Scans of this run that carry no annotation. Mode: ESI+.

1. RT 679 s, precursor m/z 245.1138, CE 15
peak_list:
  108.067: 100
  146.375: 96
  187.077: 83
  203.139: 87

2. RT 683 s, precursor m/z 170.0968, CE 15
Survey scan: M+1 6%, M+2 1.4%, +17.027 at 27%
peak_list:
  131.064: 47
  144.080: 57
  156.192: 31
  170.095: 100

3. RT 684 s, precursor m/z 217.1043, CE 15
peak_list:
  136.099: 55
  146.070: 72
  150.099: 68
  163.086: 48
  171.116: 52
  187.989: 66
  188.084: 79
  202.063: 100

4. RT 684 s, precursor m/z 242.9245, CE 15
peak_list:
  115.006: 55
  121.074: 62
  145.063: 61
  174.044: 72
  203.155: 66
  212.141: 100

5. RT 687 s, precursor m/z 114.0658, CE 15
peak_list:
  100.195: 84
  101.770: 100

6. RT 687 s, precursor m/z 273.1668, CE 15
peak_list:
  147.079: 43
  156.094: 100
  175.093: 43
  179.104: 43
  183.034: 40
  188.085: 51
  188.976: 77
  198.125: 46
  212.033: 49
  215.107: 59
  218.252: 46
  226.742: 86
  265.965: 69
  273.168: 100

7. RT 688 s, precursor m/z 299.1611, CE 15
peak_list:
  135.944: 100
  143.082: 30
  159.939: 38
  189.087: 43
  200.145: 77
  211.043: 79
  215.059: 66
  216.108: 49

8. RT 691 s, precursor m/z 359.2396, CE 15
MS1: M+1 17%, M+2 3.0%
peak_list:
  230.962: 48
  233.769: 57
  250.913: 52
  276.971: 100
  315.183: 43
  336.002: 45
  353.330: 40
  359.241: 97

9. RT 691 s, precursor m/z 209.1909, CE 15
peak_list:
  149.025: 33
  151.078: 100
  158.074: 25
  163.077: 61
  165.054: 26
  179.108: 47
  194.132: 26
  194.828: 65

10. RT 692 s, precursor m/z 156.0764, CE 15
peak_list:
  156.074: 100

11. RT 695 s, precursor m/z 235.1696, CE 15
peak_list:
  111.084: 27
  124.050: 29
  137.023: 13
  150.089: 23
  174.048: 22
  179.103: 15
  179.109: 15
  187.052: 15
  220.098: 24
  229.254: 17
  235.170: 100

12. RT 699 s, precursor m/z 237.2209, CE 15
peak_list:
  118.985: 41
  119.985: 49
  137.061: 43
  161.998: 65
  177.100: 78
  191.107: 49
  212.035: 100
  237.221: 76

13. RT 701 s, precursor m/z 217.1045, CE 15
peak_list:
  119.842: 23
  123.159: 23
  128.064: 72
  133.056: 42
  145.086: 42
  146.068: 67
  147.094: 23
  149.028: 48
  190.036: 100

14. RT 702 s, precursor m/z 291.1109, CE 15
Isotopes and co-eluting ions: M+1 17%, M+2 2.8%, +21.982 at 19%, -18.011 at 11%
peak_list:
  134.963: 42
  147.032: 39
  151.123: 56
  187.061: 42
  206.093: 53
  211.023: 92
  218.893: 78
  242.062: 58
  250.067: 100

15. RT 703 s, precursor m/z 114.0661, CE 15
peak_list:
  105.396: 100

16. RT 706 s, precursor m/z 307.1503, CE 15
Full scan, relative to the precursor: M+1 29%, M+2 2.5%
peak_list:
  108.044: 72
  110.035: 6
  117.046: 7
  126.066: 9
  127.049: 4
  141.054: 15
  154.058: 4
  156.008: 17
  156.076: 100
  158.073: 4
  168.050: 4
  172.047: 6
  173.054: 16
  173.164: 4
  190.127: 7
  193.083: 4
  205.158: 4
  218.022: 19
  218.027: 6
  245.104: 13
  245.769: 5
  307.152: 4

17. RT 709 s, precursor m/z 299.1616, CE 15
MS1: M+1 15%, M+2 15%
peak_list:
  139.007: 30
  156.013: 27
  158.191: 25
  179.056: 28
  201.144: 27
  212.120: 52
  229.151: 33
  242.197: 22
  246.232: 100
  246.760: 23
  250.973: 30

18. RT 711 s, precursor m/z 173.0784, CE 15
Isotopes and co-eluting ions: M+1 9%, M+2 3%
peak_list:
  109.536: 92
  117.058: 100
  132.081: 76
  146.067: 51
  163.270: 59

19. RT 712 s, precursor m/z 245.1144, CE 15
peak_list:
  108.071: 42
  144.081: 100
  144.995: 78
  148.990: 42
  161.064: 100
  163.087: 42
  168.102: 53
  173.057: 50
  175.073: 44
  189.088: 67

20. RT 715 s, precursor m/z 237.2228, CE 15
peak_list:
  112.083: 100
  123.090: 61
  131.082: 66
  133.091: 63
  158.931: 58
  181.087: 79
  195.094: 66
  197.109: 37
  237.224: 50

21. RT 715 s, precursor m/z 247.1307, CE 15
peak_list:
  119.084: 32
  125.090: 23
  145.997: 36
  156.078: 33
  157.067: 34
  160.114: 64
  171.091: 47
  185.050: 25
  190.136: 25
  196.811: 31
  219.138: 25
  221.955: 100
  232.101: 39

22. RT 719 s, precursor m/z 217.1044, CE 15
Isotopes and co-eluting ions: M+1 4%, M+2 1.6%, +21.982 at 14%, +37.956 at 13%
peak_list:
  107.052: 53
  107.084: 32
  132.042: 43
  134.031: 87
  147.918: 72
  149.063: 34
  173.031: 40
  173.103: 32
  177.098: 40
  183.048: 62
  184.112: 100
  212.062: 70
  213.913: 68

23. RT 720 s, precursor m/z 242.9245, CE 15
peak_list:
  111.080: 52
  133.063: 100
  144.079: 79
  145.074: 83
  146.046: 52
  147.077: 72
  165.071: 55
  174.129: 52
  175.029: 52
  188.116: 59
  192.807: 62
  227.062: 62
  228.152: 69

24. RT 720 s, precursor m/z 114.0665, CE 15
peak_list:
  107.507: 100

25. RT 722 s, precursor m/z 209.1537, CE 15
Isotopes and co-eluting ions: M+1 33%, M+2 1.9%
peak_list:
  103.054: 52
  122.075: 38
  123.095: 38
  137.060: 36
  149.134: 52
  152.115: 36
  168.074: 100
  191.090: 62
  209.155: 52

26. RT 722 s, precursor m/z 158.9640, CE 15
peak_list:
  107.050: 85
  144.084: 100

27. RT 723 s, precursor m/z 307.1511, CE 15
peak_list:
  108.045: 18
  123.018: 7
  124.055: 5
  127.032: 8
  131.062: 6
  132.064: 5
  140.043: 5
  144.054: 5
  154.060: 12
  156.010: 15
  156.076: 100
  173.060: 11
  230.079: 11
  245.105: 7
  249.773: 4
  307.152: 12

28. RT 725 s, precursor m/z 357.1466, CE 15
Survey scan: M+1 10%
peak_list:
  173.080: 56
  269.169: 38
  270.331: 77
  302.023: 51
  334.036: 100
  336.891: 44
  340.357: 54
  347.192: 38
  357.146: 38

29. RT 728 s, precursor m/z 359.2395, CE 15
peak_list:
  117.067: 19
  186.922: 40
  278.080: 36
  278.214: 13
  279.054: 14
  293.184: 14
  359.239: 100

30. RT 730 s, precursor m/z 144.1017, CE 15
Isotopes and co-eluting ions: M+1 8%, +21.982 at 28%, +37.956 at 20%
peak_list:
  103.955: 100

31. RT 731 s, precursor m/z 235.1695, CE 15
peak_list:
  105.017: 87
  106.065: 65
  124.103: 96
  137.056: 100
  137.924: 65

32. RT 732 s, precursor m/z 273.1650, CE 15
peak_list:
  119.087: 52
  176.971: 100
  191.066: 45

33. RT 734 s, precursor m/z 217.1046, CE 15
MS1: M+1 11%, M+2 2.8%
peak_list:
  106.947: 52
  117.072: 87
  140.069: 68
  152.082: 100
  160.088: 61
  202.124: 45

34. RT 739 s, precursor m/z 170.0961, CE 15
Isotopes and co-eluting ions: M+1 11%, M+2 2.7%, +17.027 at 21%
peak_list:
  133.355: 37
  170.098: 100

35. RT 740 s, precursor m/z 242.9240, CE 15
peak_list:
  118.051: 85
  158.094: 44
  161.981: 74
  182.988: 44
  197.897: 76
  236.998: 100

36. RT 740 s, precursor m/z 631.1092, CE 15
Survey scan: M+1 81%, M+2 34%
peak_list:
  109.923: 16
  265.125: 43
  295.239: 16
  312.866: 28
  345.006: 16
  374.119: 20
  479.972: 19
  484.358: 22
  512.613: 20
  513.487: 39
  546.480: 20
  584.546: 20
  613.450: 17
  631.110: 100

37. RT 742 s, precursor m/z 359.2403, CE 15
peak_list:
  205.019: 34
  251.072: 27
  277.749: 28
  279.049: 42
  284.197: 20
  295.197: 39
  313.191: 61
  326.964: 37
  359.237: 100

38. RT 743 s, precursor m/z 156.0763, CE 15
peak_list:
  109.077: 33
  141.052: 100

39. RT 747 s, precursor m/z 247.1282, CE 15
peak_list:
  110.142: 38
  123.119: 100
  124.087: 84
  130.065: 54
  152.042: 84
  175.073: 49
  189.114: 57
  194.023: 54

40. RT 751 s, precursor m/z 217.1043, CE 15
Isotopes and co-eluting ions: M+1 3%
peak_list:
  108.079: 50
  134.866: 21
  135.035: 25
  137.029: 19
  142.994: 29
  162.100: 46
  163.076: 100
  171.116: 36
  175.034: 54
  175.076: 49
  177.048: 33
  193.056: 22
  199.982: 29

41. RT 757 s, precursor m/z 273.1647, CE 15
peak_list:
  139.103: 50
  150.064: 100
  175.096: 50
  185.230: 35
  227.039: 83
  231.129: 62
  235.128: 85
  248.109: 35

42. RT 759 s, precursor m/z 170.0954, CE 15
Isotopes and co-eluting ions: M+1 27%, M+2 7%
peak_list:
  170.100: 62
  170.355: 100

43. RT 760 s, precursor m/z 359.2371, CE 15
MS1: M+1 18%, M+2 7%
peak_list:
  137.079: 27
  195.031: 21
  247.042: 38
  315.118: 25
  323.947: 17
  329.065: 64
  349.039: 31
  359.240: 100

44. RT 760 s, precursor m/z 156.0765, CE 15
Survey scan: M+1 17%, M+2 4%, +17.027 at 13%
peak_list:
  111.018: 60
  123.810: 45
  156.074: 100

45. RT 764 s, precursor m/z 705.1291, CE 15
peak_list:
  158.964: 42
  267.073: 50
  302.945: 57
  377.248: 47
  454.987: 47
  456.816: 55
  561.821: 45
  578.700: 57
  589.058: 62
  598.720: 37
  672.357: 47
  674.709: 40
  699.664: 57
  705.125: 95
  705.138: 100

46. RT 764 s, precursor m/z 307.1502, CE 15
peak_list:
  108.044: 28
  109.114: 5
  111.042: 6
  113.058: 5
  129.023: 7
  144.998: 5
  154.059: 15
  155.071: 5
  156.015: 5
  156.076: 100
  160.948: 4
  164.936: 4
  172.075: 5
  173.055: 4
  173.060: 13
  209.051: 9
  218.024: 4
  225.039: 8
  245.102: 22
  245.108: 5
  258.996: 6
  279.085: 5

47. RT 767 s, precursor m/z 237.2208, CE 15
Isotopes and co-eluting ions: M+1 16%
peak_list:
  120.126: 47
  125.059: 44
  137.058: 48
  137.064: 58
  143.054: 92
  158.100: 100
  167.072: 71
  177.033: 53
  181.834: 47
  193.121: 65
  196.093: 80
  208.100: 71
  237.217: 47

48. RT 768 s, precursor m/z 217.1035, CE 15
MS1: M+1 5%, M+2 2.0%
peak_list:
  121.076: 59
  122.857: 73
  123.092: 51
  143.074: 66
  153.021: 56
  177.089: 98
  199.105: 100
  207.033: 39

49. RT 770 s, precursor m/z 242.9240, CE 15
peak_list:
  123.095: 47
  145.064: 57
  173.108: 63
  206.035: 63
  227.153: 77
  231.008: 100

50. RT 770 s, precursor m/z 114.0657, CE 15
peak_list:
  104.286: 100

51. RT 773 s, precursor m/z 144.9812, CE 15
peak_list:
  132.081: 100

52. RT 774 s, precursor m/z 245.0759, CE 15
peak_list:
  107.027: 70
  118.052: 57
  122.977: 57
  124.089: 93
  166.116: 76
  184.034: 100
  194.976: 90
  212.003: 80

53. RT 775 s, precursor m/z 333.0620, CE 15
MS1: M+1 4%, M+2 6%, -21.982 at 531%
peak_list:
  107.086: 64
  146.115: 53
  163.039: 44
  207.135: 39
  215.046: 64
  220.786: 56
  221.200: 50
  297.125: 58
  298.059: 100
  328.903: 39

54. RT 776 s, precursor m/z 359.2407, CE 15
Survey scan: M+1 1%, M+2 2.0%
peak_list:
  158.964: 40
  158.969: 23
  205.064: 48
  276.919: 19
  285.924: 22
  309.328: 23
  320.115: 39
  321.892: 22
  333.794: 27
  345.113: 26
  359.238: 100

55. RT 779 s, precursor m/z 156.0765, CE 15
peak_list:
  132.847: 100

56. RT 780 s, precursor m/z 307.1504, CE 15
peak_list:
  108.046: 43
  132.067: 5
  141.051: 10
  145.063: 14
  146.068: 5
  154.063: 10
  156.014: 7
  156.073: 31
  156.077: 100
  167.036: 5
  173.058: 49
  190.943: 8
  198.051: 6
  206.094: 7
  218.023: 10
  230.084: 9
  245.098: 6
  245.104: 12
  250.114: 6
  289.255: 6
  291.158: 6
  302.776: 5

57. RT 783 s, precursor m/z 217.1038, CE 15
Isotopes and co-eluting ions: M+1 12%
peak_list:
  122.069: 54
  156.057: 73
  161.100: 100
  204.080: 62
  208.813: 73

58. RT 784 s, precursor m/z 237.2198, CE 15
peak_list:
  138.063: 75
  147.076: 100
  149.028: 83
  215.171: 100
  237.220: 62

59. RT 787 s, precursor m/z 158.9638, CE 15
peak_list:
  117.043: 100
  122.074: 100
  147.246: 82

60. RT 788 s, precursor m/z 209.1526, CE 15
peak_list:
  105.068: 23
  149.087: 36
  156.048: 31
  170.094: 21
  198.122: 27
  209.153: 100

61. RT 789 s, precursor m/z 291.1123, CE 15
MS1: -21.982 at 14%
peak_list:
  105.069: 45
  136.073: 62
  137.062: 40
  160.025: 71
  183.008: 33
  192.092: 100
  196.090: 40
  199.117: 48
  251.243: 55
  254.145: 76

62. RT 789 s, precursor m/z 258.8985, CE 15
peak_list:
  119.086: 81
  145.010: 64
  145.075: 36
  176.031: 49
  199.066: 83
  238.035: 100

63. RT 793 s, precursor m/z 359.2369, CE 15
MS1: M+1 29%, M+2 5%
peak_list:
  170.859: 77
  216.001: 67
  241.178: 67
  359.235: 100

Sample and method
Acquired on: Waters SYNAPT G2-S
